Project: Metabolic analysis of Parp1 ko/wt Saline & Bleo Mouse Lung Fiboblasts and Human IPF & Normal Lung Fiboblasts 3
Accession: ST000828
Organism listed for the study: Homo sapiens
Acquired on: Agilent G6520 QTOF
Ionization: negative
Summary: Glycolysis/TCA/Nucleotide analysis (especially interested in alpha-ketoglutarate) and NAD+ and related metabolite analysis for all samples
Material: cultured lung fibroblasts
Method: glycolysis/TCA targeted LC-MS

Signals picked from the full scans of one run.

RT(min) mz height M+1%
11.32 386.712 2.2e3 -
11.32 564.583 2.2e3 -
11.32 160.060 1.8e3 -
11.32 618.547 1.8e3 -
11.32 330.752 1.7e3 -
11.32 256.996 1.7e3 -
11.32 440.678 1.5e3 -
11.32 506.623 1.4e3 -
11.32 798.414 1.4e3 -
11.32 212.839 1.3e3 -
11.32 498.636 1.3e3 -
11.32 160.841 1.1e3 -
11.32 616.545 1.1e3 -
11.32 736.462 1.0e3 -
11.32 910.027 9.6e2 -
11.32 556.594 9.5e2 -
11.32 674.510 8.6e2 -
11.32 734.464 8.5e2 -
11.32 966.285 8.0e2 -
11.32 970.290 7.7e2 -
11.33 89.024 3.2e3 -
11.33 500.634 3.1e3 -
11.33 197.807 2.5e3 -
11.33 620.544 1.8e3 -
11.33 388.711 1.4e3 -
11.33 96.921 1.2e3 -
11.33 680.500 1.0e3 -
11.33 800.409 8.6e2 -
11.35 676.505 1.3e3 -
11.35 790.430 9.7e2 -
11.35 205.019 9.3e2 -
11.37 129.019 2.6e3 -
11.37 254.080 1.9e3 -
11.37 185.042 1.5e3 -
11.37 542.626 1.1e3 -
11.37 160.999 1.1e3 -
11.37 179.841 7.6e2 -
11.38 174.016 2.0e3 -
11.38 250.833 1.9e3 -
11.38 137.034 1.6e3 -
11.38 146.079 1.5e3 -
11.38 248.836 1.5e3 -
11.38 490.682 1.3e3 -
11.38 132.919 1.2e3 -
11.38 252.831 1.1e3 -
11.38 548.639 1.0e3 -
11.38 484.666 9.7e2 -
11.38 226.922 9.5e2 -
11.38 168.964 8.7e2 -
11.38 253.028 8.5e2 -
11.38 608.594 8.4e2 -
11.38 606.597 8.3e2 -
11.38 424.707 8.0e2 -
11.38 372.767 7.6e2 -
11.40 316.806 1.7e3 -
11.40 314.809 1.4e3 -
11.40 432.723 1.2e3 -
11.40 193.007 1.2e3 -
11.40 550.639 1.1e3 -
11.40 434.718 1.1e3 -
11.40 374.764 1.0e3 -
11.40 318.802 9.2e2 -
11.41 530.680 1.3e3 -
11.41 492.677 1.2e3 -
11.41 472.715 1.0e3 -
11.41 552.631 9.0e2 -
11.41 532.671 8.3e2 -
11.41 478.731 8.3e2 -
11.43 594.640 1.1e3 -
11.43 193.048 1.0e3 -
11.43 656.597 8.1e2 -
11.45 480.728 1.4e3 -
11.45 298.839 1.0e3 -
11.45 540.684 1.0e3 -
11.45 276.061 9.7e2 -
11.45 302.052 8.8e2 -
11.45 131.045 8.6e2 -
11.45 232.999 8.0e2 -
11.46 256.850 2.8e3 -
11.46 422.770 1.2e3 -
11.46 260.845 9.9e2 -
11.46 356.796 9.8e2 -
11.46 536.685 8.5e2 -
11.48 258.847 2.5e3 -
11.48 200.889 1.6e3 -
11.48 414.756 1.2e3 -
11.48 520.719 1.1e3 -
11.48 586.694 9.5e2 -
11.48 298.999 8.7e2 -
11.50 362.814 1.2e3 -
11.50 320.887 1.1e3 -
11.50 340.850 7.9e2 -
11.50 596.654 7.8e2 -
11.50 644.652 7.6e2 -
11.51 282.892 1.5e3 -
11.51 300.103 1.5e3 -
11.51 296.925 1.4e3 -
11.51 176.044 1.2e3 -
11.51 364.811 1.1e3 -
11.51 482.724 9.8e2 -
11.51 258.987 9.8e2 -
11.51 60.017 9.4e2 -
11.51 460.768 8.0e2 -
11.53 152.938 2.2e3 -
11.53 298.919 1.1e3 -
11.55 198.891 2.2e3 -
11.55 402.807 1.1e3 -
11.55 468.783 8.6e2 -
11.55 354.862 7.7e2 -
11.56 246.896 1.6e3 -
11.56 383.113 1.5e3 -
11.56 462.763 7.8e2 -
11.58 185.993 1.8e3 -
11.58 284.267 1.6e3 -
11.58 581.962 8.8e2 -
11.60 198.968 1.9e3 -
11.60 210.037 1.8e3 -
11.60 238.885 1.7e3 -
11.60 150.016 1.6e3 -
11.60 328.902 1.2e3 -
11.60 528.729 1.1e3 -
11.60 425.106 7.6e2 -
11.61 362.895 1.7e3 -
11.61 364.977 9.3e2 -
11.61 256.929 8.0e2 -
11.63 241.216 2.1e3 -
11.63 264.927 9.9e2 -
11.65 183.008 8.5e2 -
11.66 320.969 2.9e3 -
11.66 157.122 2.3e3 -
11.66 115.075 1.2e3 -
11.66 298.922 1.1e3 -
11.66 193.013 8.7e2 -
11.66 404.886 8.2e2 -
11.68 364.892 1.3e3 -
11.70 388.846 7.9e2 -
11.71 285.100 1.3e3 -
11.71 462.764 8.4e2 -
11.73 362.978 2.9e3 -
11.73 404.804 9.5e2 -
11.73 257.044 8.5e2 -
11.75 280.895 2.0e3 -
11.75 434.944 1.2e3 -
11.75 468.859 1.1e3 -
11.75 404.967 8.3e2 -
11.76 232.925 1.4e3 -
11.76 574.903 1.1e3 -
11.76 282.972 8.7e2 -
11.76 446.893 8.6e2 -
11.76 346.931 8.5e2 -
11.78 127.000 1.7e3 -
11.78 444.978 1.6e3 -
11.78 486.888 7.8e2 -
11.80 598.951 1.1e3 -
11.81 508.936 1.9e3 -
11.81 402.972 1.8e3 -
11.81 1007.983 9.4e2 -
11.83 581.957 1.0e3 -
11.83 656.908 9.0e2 -
11.83 556.942 8.0e2 -
11.85 386.855 1.1e3 -
11.85 465.104 1.1e3 -
11.85 516.860 8.6e2 -
11.86 306.936 1.7e3 -
11.86 224.933 1.5e3 -
11.86 146.046 1.4e3 -
11.86 388.937 1.3e3 -
11.86 149.044 1.3e3 -
11.86 402.888 1.3e3 -
11.86 171.101 1.2e3 -
11.86 450.892 1.1e3 -
11.86 261.056 8.1e2 -
11.86 346.017 8.1e2 -
11.86 411.987 7.9e2 -
11.86 267.024 7.9e2 -
11.88 183.006 9.2e2 -
11.88 1011.034 8.9e2 -
11.90 280.975 2.6e3 -
11.90 143.020 1.7e3 -
11.90 306.025 1.3e3 -
11.90 632.945 1.0e3 -
11.90 256.927 9.4e2 -
11.90 253.215 9.2e2 -
11.90 192.956 9.0e2 -
11.90 282.970 8.0e2 -
11.91 262.929 2.2e3 -
11.91 470.939 1.1e3 -
11.91 320.887 1.1e3 -
11.91 422.773 9.6e2 -
11.91 224.023 8.0e2 -
11.91 418.067 7.7e2 -
11.93 469.023 2.6e3 -
11.93 450.976 2.4e3 -
11.93 426.932 2.1e3 -
11.93 551.025 1.1e3 -
11.93 368.892 9.9e2 -
11.93 364.973 9.8e2 -
11.93 176.043 8.8e2 -
11.93 404.883 8.0e2 -
11.95 550.945 1.6e3 -
